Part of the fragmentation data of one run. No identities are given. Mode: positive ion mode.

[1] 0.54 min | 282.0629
ms2 = [(85.065, 25), (111.089, 21), (155.027, 21), (167.045, 15), (174.905, 29), (182.040, 372), (182.073, 22), (183.044, 84), (201.888, 29), (206.907, 24), (209.181, 25), (210.038, 170), (210.073, 107), (211.076, 48), (213.105, 18), (216.960, 14), (217.023, 19), (220.928, 21), (222.029, 21), (238.069, 801), (239.071, 102), (240.078, 53), (246.918, 19), (257.988, 27), (258.973, 19), (263.093, 21), (280.107, 16), (282.062, 999)]

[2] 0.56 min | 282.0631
ms2 = [(153.032, 7), (154.040, 7), (166.043, 9), (182.039, 268), (183.042, 36), (194.042, 37), (195.047, 7), (210.037, 178), (210.074, 94), (211.076, 19), (238.070, 605), (239.073, 102), (282.063, 999)]

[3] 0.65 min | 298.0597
ms2 = [(84.929, 105), (100.024, 165), (113.938, 121), (151.118, 96), (152.950, 80), (166.843, 92), (182.038, 369), (196.057, 156), (197.061, 80), (210.041, 176), (210.889, 78), (211.040, 215), (218.868, 78), (252.037, 115), (254.035, 199), (254.075, 154), (256.928, 92), (256.981, 89), (257.235, 209), (258.826, 87), (263.186, 82), (273.822, 80), (273.915, 96), (274.830, 89), (275.971, 80), (281.148, 117), (283.903, 92), (298.057, 999)]

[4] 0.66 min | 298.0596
ms2 = [(135.100, 47), (138.984, 47), (144.968, 45), (147.063, 50), (155.037, 56), (169.100, 41), (176.980, 46), (182.039, 426), (188.904, 54), (194.038, 62), (210.038, 326), (211.044, 46), (212.903, 109), (224.056, 46), (225.055, 51), (250.922, 44), (252.053, 67), (253.051, 44), (254.030, 85), (254.064, 98), (258.061, 44), (273.977, 53), (276.037, 51), (276.936, 41), (281.177, 54), (281.238, 51), (286.027, 42), (298.058, 999)]

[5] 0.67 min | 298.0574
ms2 = [(82.948, 70), (109.126, 52), (152.031, 54), (153.105, 41), (155.038, 67), (166.043, 41), (176.889, 80), (182.040, 239), (183.042, 174), (184.046, 65), (195.040, 69), (196.055, 80), (210.037, 649), (211.040, 215), (224.054, 52), (236.054, 56), (239.097, 78), (252.049, 41), (252.074, 54), (253.057, 61), (254.032, 282), (254.877, 61), (255.065, 78), (257.236, 109), (270.061, 63), (278.166, 82), (280.040, 74), (298.058, 999)]

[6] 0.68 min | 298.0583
ms2 = [(92.027, 71), (109.071, 63), (112.893, 82), (126.872, 60), (127.028, 60), (148.993, 84), (158.946, 86), (167.048, 60), (177.107, 47), (179.086, 99), (182.040, 816), (184.049, 56), (187.956, 76), (210.038, 503), (211.046, 56), (212.925, 65), (214.921, 91), (232.893, 58), (232.914, 86), (238.098, 58), (240.877, 93), (250.939, 69), (251.028, 65), (254.034, 130), (265.000, 56), (273.899, 106), (296.097, 84), (298.060, 999)]

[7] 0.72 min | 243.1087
ms2 = [(78.985, 41), (84.929, 38), (99.090, 45), (140.045, 42), (141.926, 21), (146.980, 47), (152.920, 45), (154.006, 37), (154.066, 26), (168.999, 39), (170.033, 54), (176.903, 64), (182.065, 39), (192.859, 49), (194.893, 50), (198.977, 46), (199.978, 35), (200.934, 39), (201.160, 43), (203.005, 31), (206.973, 56), (207.976, 50), (211.975, 41), (215.117, 164), (216.082, 33), (219.848, 46), (243.110, 999)]

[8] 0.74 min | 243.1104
ms2 = [(82.912, 24), (103.027, 40), (124.060, 32), (128.048, 45), (134.889, 31), (141.142, 40), (157.056, 41), (158.062, 48), (158.947, 75), (161.020, 40), (166.952, 32), (183.893, 34), (204.928, 28), (215.110, 236), (243.108, 999)]

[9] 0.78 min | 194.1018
ms2 = [(84.928, 87), (99.960, 60), (101.920, 48), (108.933, 67), (113.940, 67), (125.940, 71), (130.954, 54), (130.976, 44), (134.920, 125), (135.020, 291), (135.113, 56), (138.983, 106), (146.975, 77), (152.930, 73), (153.923, 35), (153.979, 62), (164.966, 146), (165.048, 62), (169.938, 46), (170.009, 85), (170.951, 44), (180.997, 71), (181.959, 60), (184.055, 96), (194.099, 999)]

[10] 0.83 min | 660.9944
ms2 = [(279.099, 423), (291.918, 261), (298.883, 271), (336.863, 228), (386.722, 271), (408.810, 282), (422.775, 293), (444.156, 304), (462.695, 261), (486.246, 326), (486.671, 358), (488.765, 217), (496.842, 510), (509.147, 358), (512.070, 467), (522.598, 304), (531.342, 510), (532.993, 423), (536.881, 261), (538.247, 456), (543.728, 467), (546.123, 434), (564.670, 293), (569.814, 315), (582.662, 228), (599.393, 380), (613.108, 250), (660.993, 999)]

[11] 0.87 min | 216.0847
ms2 = [(84.929, 122), (98.945, 116), (99.085, 71), (112.965, 122), (125.961, 53), (129.958, 116), (130.972, 89), (142.041, 119), (157.062, 80), (171.015, 127), (175.970, 119), (183.042, 98), (185.065, 107), (192.966, 68), (196.969, 92), (197.020, 86), (198.077, 999), (199.080, 68), (204.915, 83), (205.916, 101), (212.897, 65), (216.085, 712)]

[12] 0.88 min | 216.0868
ms2 = [(80.915, 88), (83.018, 146), (84.927, 88), (100.938, 102), (128.924, 116), (130.903, 139), (130.974, 170), (132.882, 102), (138.000, 170), (140.891, 133), (153.894, 136), (153.935, 68), (157.034, 95), (157.063, 102), (168.953, 116), (169.069, 143), (169.972, 156), (170.071, 133), (176.967, 99), (176.986, 99), (186.946, 119), (191.031, 129), (198.073, 999), (199.075, 116), (204.914, 99), (212.996, 153), (216.085, 421)]

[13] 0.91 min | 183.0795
ms2 = [(97.940, 999), (113.936, 499), (115.951, 72), (118.923, 97), (123.057, 74), (125.960, 39), (131.949, 47), (140.923, 49), (141.934, 890), (143.928, 58), (150.931, 53), (153.038, 53), (159.064, 70), (159.948, 644), (160.080, 79), (160.942, 72), (164.949, 30), (165.066, 46), (171.071, 58), (172.948, 81), (177.958, 44), (178.962, 63), (183.078, 123)]

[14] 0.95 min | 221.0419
ms2 = [(107.035, 21), (108.039, 52), (135.019, 17), (148.988, 12), (154.909, 19), (159.053, 36), (160.063, 22), (185.061, 233), (185.911, 25), (186.069, 284), (187.074, 64), (190.098, 23), (190.962, 27), (192.888, 19), (198.964, 15), (221.042, 999)]

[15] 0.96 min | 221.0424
ms2 = [(108.038, 36), (124.962, 10), (134.895, 10), (134.916, 7), (136.942, 7), (141.934, 12), (146.044, 10), (148.971, 10), (149.956, 10), (152.932, 8), (153.993, 9), (157.034, 8), (161.069, 10), (162.900, 8), (162.946, 8), (164.996, 8), (169.045, 8), (170.936, 8), (174.960, 6), (179.013, 13), (179.092, 8), (184.998, 7), (185.064, 158), (186.070, 299), (187.074, 69), (221.042, 999)]

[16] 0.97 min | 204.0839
ms2 = [(84.923, 37), (112.964, 17), (114.946, 18), (120.056, 16), (120.921, 10), (121.928, 14), (123.055, 21), (123.094, 23), (144.895, 13), (148.058, 104), (157.995, 11), (158.983, 16), (164.919, 14), (169.028, 19), (175.076, 22), (176.086, 279), (177.089, 72), (204.084, 999)]

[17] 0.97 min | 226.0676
ms2 = [(90.947, 105), (111.049, 75), (111.956, 97), (113.935, 110), (117.913, 155), (123.056, 113), (127.949, 121), (140.973, 63), (145.905, 94), (147.057, 69), (161.929, 157), (166.059, 102), (166.961, 88), (167.026, 160), (167.896, 91), (184.948, 55), (185.917, 102), (186.944, 52), (208.862, 99), (210.936, 47), (213.861, 86), (222.918, 58), (226.067, 999)]

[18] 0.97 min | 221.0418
ms2 = [(80.018, 5), (90.946, 5), (107.033, 25), (108.042, 48), (131.060, 6), (144.048, 6), (148.986, 5), (155.047, 8), (159.057, 23), (160.054, 5), (168.033, 7), (169.043, 13), (170.050, 10), (170.945, 5), (176.983, 7), (185.062, 142), (186.071, 294), (187.071, 39), (190.999, 8), (194.996, 6), (198.915, 5), (204.015, 6), (213.817, 6), (221.042, 999)]

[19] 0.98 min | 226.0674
ms2 = [(90.944, 61), (108.038, 68), (113.030, 59), (115.010, 42), (120.055, 54), (128.924, 42), (132.923, 86), (142.907, 68), (142.943, 31), (144.968, 58), (145.909, 86), (160.061, 77), (163.921, 122), (173.885, 52), (184.952, 61), (186.932, 58), (186.957, 89), (188.965, 49), (201.978, 70), (204.949, 56), (209.098, 35), (226.067, 999)]

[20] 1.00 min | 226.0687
ms2 = [(88.941, 45), (90.946, 101), (95.943, 48), (112.929, 75), (117.906, 48), (128.930, 44), (136.993, 36), (142.954, 59), (143.922, 119), (145.907, 177), (156.967, 44), (168.949, 36), (179.088, 51), (181.939, 44), (183.068, 63), (184.966, 44), (185.945, 51), (186.935, 100), (188.075, 57), (188.895, 35), (191.012, 77), (204.947, 72), (207.969, 32), (208.941, 59), (209.109, 51), (226.067, 999)]

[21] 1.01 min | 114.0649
ms2 = [(82.947, 52), (90.918, 380), (108.927, 87), (114.065, 999)]

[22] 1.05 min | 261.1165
ms2 = [(90.950, 69), (91.024, 62), (136.900, 130), (136.963, 40), (144.956, 48), (148.989, 34), (158.971, 51), (163.005, 61), (174.897, 50), (188.053, 51), (190.927, 70), (200.927, 37), (220.935, 86), (224.934, 51), (230.063, 56), (236.930, 67), (237.959, 59), (238.960, 40), (247.090, 53), (261.116, 999)]

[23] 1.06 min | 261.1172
ms2 = [(84.930, 108), (158.906, 53), (169.000, 34), (171.015, 37), (181.101, 57), (188.999, 74), (196.896, 57), (198.018, 51), (208.910, 57), (209.013, 54), (236.911, 40), (238.926, 37), (256.922, 45), (256.974, 63), (259.090, 40), (261.117, 999)]

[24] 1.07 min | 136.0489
ms2 = [(79.970, 79), (84.928, 71), (103.047, 406), (107.021, 86), (113.011, 106), (116.904, 69), (120.997, 81), (122.021, 273), (136.048, 999)]

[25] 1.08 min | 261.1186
ms2 = [(112.046, 77), (118.916, 41), (152.977, 61), (161.061, 65), (171.052, 63), (171.885, 35), (174.964, 42), (175.126, 59), (176.988, 59), (177.930, 101), (179.949, 74), (184.969, 103), (196.927, 85), (200.913, 48), (204.082, 52), (211.008, 59), (219.959, 66), (220.919, 88), (222.959, 100), (222.982, 90), (224.092, 74), (229.110, 65), (234.779, 103), (236.935, 46), (238.184, 83), (250.994, 46), (256.953, 53), (261.117, 999)]

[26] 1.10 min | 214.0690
ms2 = [(83.945, 81), (84.926, 156), (93.040, 96), (102.940, 84), (125.960, 773), (127.953, 116), (130.947, 145), (131.909, 261), (142.906, 81), (143.972, 107), (153.068, 206), (156.956, 78), (158.987, 113), (159.948, 174), (165.953, 110), (166.994, 153), (174.977, 122), (178.876, 113), (186.039, 81), (190.920, 116), (194.894, 110), (195.130, 122), (195.152, 61), (195.892, 177), (196.895, 90), (198.074, 93), (212.048, 98), (214.069, 999)]

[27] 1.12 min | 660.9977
ms2 = [(257.302, 563), (280.019, 478), (299.875, 352), (314.338, 478), (331.007, 506), (392.810, 478), (435.105, 366), (448.800, 380), (493.775, 352), (498.859, 394), (506.773, 366), (540.007, 366), (542.858, 591), (546.850, 746), (560.473, 408), (566.458, 478), (570.721, 338), (573.428, 464), (584.161, 464), (587.876, 689), (592.671, 436), (594.802, 338), (597.439, 394), (604.378, 366), (612.903, 352), (630.959, 493), (641.001, 689), (641.496, 999)]

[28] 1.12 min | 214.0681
ms2 = [(84.929, 374), (100.946, 89), (102.942, 62), (125.961, 208), (128.962, 102), (131.909, 113), (138.910, 93), (140.893, 62), (143.972, 153), (148.989, 64), (149.923, 77), (166.991, 47), (168.978, 60), (168.994, 58), (171.951, 93), (174.086, 77), (183.895, 58), (184.813, 60), (185.020, 51), (186.037, 142), (190.903, 64), (194.916, 69), (195.002, 38), (195.024, 69), (196.021, 80), (208.958, 69), (214.070, 999)]

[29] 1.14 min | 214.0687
ms2 = [(84.929, 154), (114.887, 49), (125.960, 144), (126.962, 41), (132.881, 44), (132.936, 35), (140.884, 46), (143.972, 46), (144.975, 58), (161.985, 42), (168.902, 57), (171.044, 68), (173.015, 52), (184.962, 39), (186.033, 161), (188.999, 64), (194.031, 51), (196.877, 23), (198.890, 35), (212.048, 55), (214.069, 999)]

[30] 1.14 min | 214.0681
ms2 = [(84.930, 223), (125.960, 213), (128.029, 35), (136.974, 26), (140.892, 20), (140.931, 34), (143.972, 31), (149.950, 27), (158.041, 33), (168.061, 27), (171.048, 28), (172.936, 21), (179.953, 50), (184.016, 29), (185.802, 25), (185.912, 41), (186.040, 72), (188.957, 33), (193.977, 37), (194.888, 23), (194.913, 38), (194.958, 24), (197.099, 58), (198.938, 43), (203.111, 50), (208.840, 33), (212.052, 97), (214.070, 999)]

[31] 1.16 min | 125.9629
ms2 = [(84.930, 999), (85.933, 151), (102.943, 75), (114.942, 95), (125.963, 107)]

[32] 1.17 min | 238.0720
ms2 = [(89.029, 606), (134.872, 394), (144.967, 394), (175.858, 727), (177.939, 606), (182.038, 954), (182.071, 590), (183.891, 378), (191.920, 333), (194.033, 469), (195.900, 954), (200.928, 530), (210.040, 833), (210.072, 999), (211.947, 742), (212.962, 923), (214.897, 363), (227.968, 606), (233.003, 621)]

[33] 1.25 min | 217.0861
ms2 = [(80.913, 86), (82.948, 92), (106.966, 109), (110.981, 92), (130.975, 160), (134.939, 100), (146.981, 109), (150.036, 98), (151.917, 145), (152.937, 86), (157.992, 95), (164.912, 118), (174.938, 130), (176.983, 210), (194.921, 68), (195.001, 109), (215.070, 100), (217.088, 999)]

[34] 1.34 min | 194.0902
ms2 = [(107.930, 450), (118.891, 395), (130.980, 231), (135.019, 999), (152.918, 362), (153.922, 329), (164.962, 670), (170.940, 549), (175.051, 351), (176.983, 296), (177.107, 351)]

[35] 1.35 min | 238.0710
ms2 = [(99.956, 55), (101.031, 59), (128.871, 78), (143.921, 61), (150.905, 67), (154.920, 40), (156.976, 65), (179.086, 57), (182.041, 184), (190.895, 78), (191.124, 57), (197.007, 63), (197.950, 88), (203.976, 105), (210.039, 40), (210.073, 197), (210.863, 67), (213.967, 73), (214.901, 65), (214.946, 92), (215.927, 63), (216.955, 88), (221.901, 63), (224.918, 55), (231.922, 92), (232.920, 67), (238.073, 999)]

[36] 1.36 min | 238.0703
ms2 = [(123.056, 37), (130.865, 47), (133.889, 62), (176.987, 38), (177.068, 41), (178.901, 43), (182.043, 169), (194.041, 100), (195.941, 46), (210.035, 42), (210.076, 159), (211.077, 67), (218.920, 34), (222.090, 33), (238.070, 999)]

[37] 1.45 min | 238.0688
ms2 = [(83.017, 29), (130.978, 33), (135.881, 29), (154.042, 31), (154.931, 27), (158.906, 36), (164.968, 36), (165.880, 24), (167.016, 31), (176.988, 40), (177.896, 27), (179.124, 30), (182.041, 112), (194.039, 35), (195.903, 47), (196.839, 41), (196.898, 39), (206.988, 48), (209.993, 40), (210.038, 81), (210.073, 66), (211.042, 52), (211.810, 42), (213.955, 48), (216.913, 29), (218.890, 32), (219.905, 30), (238.072, 999)]

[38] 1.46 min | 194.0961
ms2 = [(84.012, 58), (87.049, 43), (116.963, 46), (130.942, 56), (135.019, 300), (142.953, 38), (152.916, 38), (154.942, 42), (158.950, 42), (169.937, 34), (171.936, 38), (174.948, 46), (175.043, 55), (176.008, 37), (176.916, 37), (180.963, 58), (194.098, 999)]

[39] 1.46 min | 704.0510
ms2 = [(82.992, 35), (83.030, 63), (154.062, 48), (225.133, 41), (227.024, 41), (323.862, 28), (330.892, 29), (371.849, 32), (474.741, 32), (497.767, 27), (514.855, 31), (556.840, 32), (586.781, 29), (590.775, 27), (602.025, 70), (606.355, 39), (606.695, 34), (610.711, 29), (616.873, 33), (622.025, 34), (625.485, 30), (639.156, 34), (643.907, 31), (644.010, 999), (644.169, 41), (645.010, 170), (646.021, 40), (698.993, 27)]

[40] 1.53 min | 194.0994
ms2 = [(84.928, 76), (86.913, 73), (89.031, 115), (106.998, 95), (135.019, 253), (137.110, 81), (153.925, 62), (164.958, 146), (188.842, 109), (194.098, 999)]

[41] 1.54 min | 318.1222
ms2 = [(136.944, 79), (143.046, 62), (148.048, 77), (157.062, 82), (162.070, 82), (164.087, 96), (168.989, 62), (186.076, 109), (198.075, 79), (200.089, 96), (226.071, 104), (235.104, 84), (244.080, 77), (244.887, 79), (248.884, 121), (253.179, 59), (259.014, 62), (262.091, 111), (264.929, 67), (268.895, 101), (272.077, 151), (272.905, 119), (276.345, 96), (278.851, 77), (288.839, 92), (290.747, 67), (293.889, 114), (318.123, 999)]

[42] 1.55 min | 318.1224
ms2 = [(84.930, 88), (123.052, 93), (134.913, 72), (162.065, 67), (163.081, 163), (170.078, 70), (172.094, 119), (178.032, 91), (187.087, 65), (188.050, 83), (198.999, 62), (200.090, 80), (206.951, 85), (226.868, 41), (230.869, 41), (232.907, 85), (244.072, 93), (249.846, 91), (272.080, 409), (280.879, 88), (288.953, 122), (290.065, 57), (297.907, 96), (304.894, 116), (311.032, 72), (318.124, 999)]

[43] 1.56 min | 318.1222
ms2 = [(120.961, 105), (144.901, 68), (161.065, 92), (162.070, 70), (188.056, 64), (188.080, 64), (198.076, 86), (224.836, 77), (234.094, 70), (242.914, 70), (245.049, 64), (247.067, 81), (253.875, 92), (253.920, 97), (254.074, 70), (257.916, 116), (260.898, 119), (262.097, 127), (272.076, 112), (272.986, 81), (273.081, 140), (288.174, 108), (293.891, 72), (298.130, 64), (304.914, 101), (314.848, 72), (315.905, 72), (318.122, 999)]

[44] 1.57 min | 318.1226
ms2 = [(120.057, 53), (143.010, 36), (159.055, 40), (160.051, 47), (162.071, 41), (163.079, 45), (164.077, 43), (165.013, 36), (176.079, 37), (188.084, 41), (199.902, 37), (209.912, 64), (216.085, 47), (216.892, 56), (233.117, 36), (235.964, 54), (240.124, 41), (244.079, 48), (261.100, 45), (262.053, 45), (272.077, 318), (273.083, 56), (278.930, 34), (288.918, 50), (291.095, 69), (294.902, 45), (312.096, 47), (318.124, 999)]

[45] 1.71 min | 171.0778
ms2 = [(84.929, 257), (88.923, 86), (90.878, 68), (102.941, 62), (118.903, 36), (119.995, 56), (122.988, 66), (123.053, 62), (125.962, 130), (128.958, 64), (129.902, 60), (129.980, 47), (131.955, 34), (131.983, 100), (135.047, 45), (143.974, 53), (147.016, 94), (148.025, 94), (152.925, 38), (171.077, 999)]

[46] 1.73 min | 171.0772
ms2 = [(84.928, 628), (87.927, 69), (87.982, 74), (100.966, 148), (108.943, 45), (109.041, 72), (113.934, 93), (125.957, 56), (126.062, 90), (129.983, 429), (131.906, 156), (131.979, 233), (133.901, 72), (134.918, 199), (134.971, 154), (143.978, 109), (147.999, 130), (149.991, 233), (153.072, 74), (157.979, 90), (171.080, 999)]

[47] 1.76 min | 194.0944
ms2 = [(130.978, 39), (131.982, 56), (135.018, 100), (150.974, 49), (152.026, 43), (152.909, 67), (152.928, 77), (161.978, 52), (162.962, 92), (164.968, 43), (165.068, 50), (172.055, 49), (176.060, 30), (176.985, 47), (182.944, 37), (194.098, 999)]

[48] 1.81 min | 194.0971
ms2 = [(84.929, 57), (111.963, 36), (112.962, 67), (118.025, 61), (121.948, 69), (134.940, 57), (135.022, 200), (137.071, 77), (146.907, 65), (152.922, 45), (154.944, 61), (164.926, 49), (169.948, 63), (170.948, 87), (176.962, 65), (194.099, 999)]

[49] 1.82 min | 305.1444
ms2 = [(84.929, 40), (99.958, 32), (140.999, 38), (156.993, 34), (166.070, 41), (185.962, 26), (200.145, 59), (213.232, 51), (223.964, 51), (231.110, 41), (255.001, 50), (255.946, 54), (257.894, 50), (258.868, 37), (260.897, 38), (262.127, 40), (263.080, 31), (264.882, 47), (266.921, 57), (270.878, 47), (286.985, 44), (287.020, 42), (288.720, 42), (303.130, 31), (305.146, 999)]

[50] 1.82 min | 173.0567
ms2 = [(84.928, 293), (87.984, 144), (90.874, 92), (102.930, 42), (103.980, 102), (121.005, 99), (121.991, 73), (125.963, 280), (127.038, 94), (130.904, 71), (131.892, 68), (131.977, 999), (132.008, 63), (132.939, 73), (133.014, 125), (139.963, 146), (149.993, 343), (150.918, 86), (159.975, 52), (160.155, 50), (171.042, 118), (173.055, 330)]

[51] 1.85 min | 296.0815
ms2 = [(84.935, 147), (95.055, 77), (96.058, 73), (128.033, 62), (147.041, 79), (153.106, 113), (158.905, 164), (158.944, 68), (168.056, 90), (173.006, 73), (186.905, 58), (190.856, 68), (193.954, 60), (198.944, 105), (212.855, 81), (230.857, 132), (231.081, 79), (232.913, 143), (235.884, 64), (240.054, 62), (246.929, 81), (249.923, 85), (250.922, 66), (268.091, 102), (275.895, 79), (275.954, 81), (277.117, 85), (296.078, 999)]

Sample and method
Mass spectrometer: maXis
Run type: standard
Study: 20200205 FecalKit LCMS Evaluation
